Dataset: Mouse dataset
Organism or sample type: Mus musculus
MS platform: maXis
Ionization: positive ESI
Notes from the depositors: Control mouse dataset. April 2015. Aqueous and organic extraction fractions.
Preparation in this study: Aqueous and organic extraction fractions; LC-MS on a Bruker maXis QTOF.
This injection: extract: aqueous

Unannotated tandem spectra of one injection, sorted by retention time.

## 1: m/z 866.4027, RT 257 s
-----
120.079; 117
129.102; 91
159.091; 94
284.199; 122
333.191; 144
433.170; 89
491.259; 135
506.221; 89
516.206; 102
866.401; 999
-----

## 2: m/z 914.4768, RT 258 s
-----
302.093; 380
369.174; 401
585.293; 582
599.305; 814
628.341; 338
680.360; 446
698.367; 999
699.375; 311
912.491; 733
914.469; 608
-----

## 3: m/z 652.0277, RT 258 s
-----
110.071; 687
129.102; 999
136.076; 870
143.116; 466
173.127; 546
201.121; 611
215.139; 760
229.153; 567
230.078; 555
327.127; 684
-----

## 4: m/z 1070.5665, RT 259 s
-----
509.270; 131
680.360; 127
725.345; 146
820.428; 108
838.427; 286
839.428; 159
855.481; 117
951.508; 316
952.515; 203
1070.568; 999
-----

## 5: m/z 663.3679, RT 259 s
-----
110.071; 339
120.079; 506
129.101; 350
130.050; 590
147.076; 517
215.139; 705
233.165; 999
243.132; 523
261.159; 679
390.201; 607
-----

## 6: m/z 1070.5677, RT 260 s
-----
294.179; 151
509.269; 260
596.298; 141
725.344; 200
838.424; 291
839.426; 157
855.489; 112
951.506; 321
952.517; 251
1070.565; 999
-----

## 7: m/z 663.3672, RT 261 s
-----
110.071; 544
120.080; 652
129.101; 495
136.075; 503
215.138; 566
233.161; 764
242.149; 738
272.161; 999
390.199; 774
661.301; 658
-----

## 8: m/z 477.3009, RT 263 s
-----
110.070; 736
120.081; 999
129.103; 632
155.082; 626
187.142; 670
199.179; 904
201.122; 498
215.135; 544
263.139; 511
284.125; 703
-----

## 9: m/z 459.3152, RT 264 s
-----
116.069; 90
120.080; 127
136.075; 92
187.144; 125
199.180; 149
215.136; 118
233.150; 122
245.130; 94
255.064; 999
256.065; 188
-----

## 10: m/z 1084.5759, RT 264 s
-----
256.135; 172
294.179; 224
523.281; 284
739.354; 210
834.425; 151
852.446; 269
947.524; 148
965.530; 317
1029.434; 147
1084.575; 999
-----

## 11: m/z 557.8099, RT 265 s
-----
120.082; 361
129.102; 671
136.075; 413
172.114; 696
199.180; 497
201.086; 612
217.135; 999
227.103; 673
272.125; 337
486.289; 689
-----

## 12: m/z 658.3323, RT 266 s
-----
120.080; 188
129.101; 265
131.118; 243
143.117; 234
169.134; 353
173.129; 177
197.128; 347
242.149; 751
272.159; 999
419.231; 438
-----
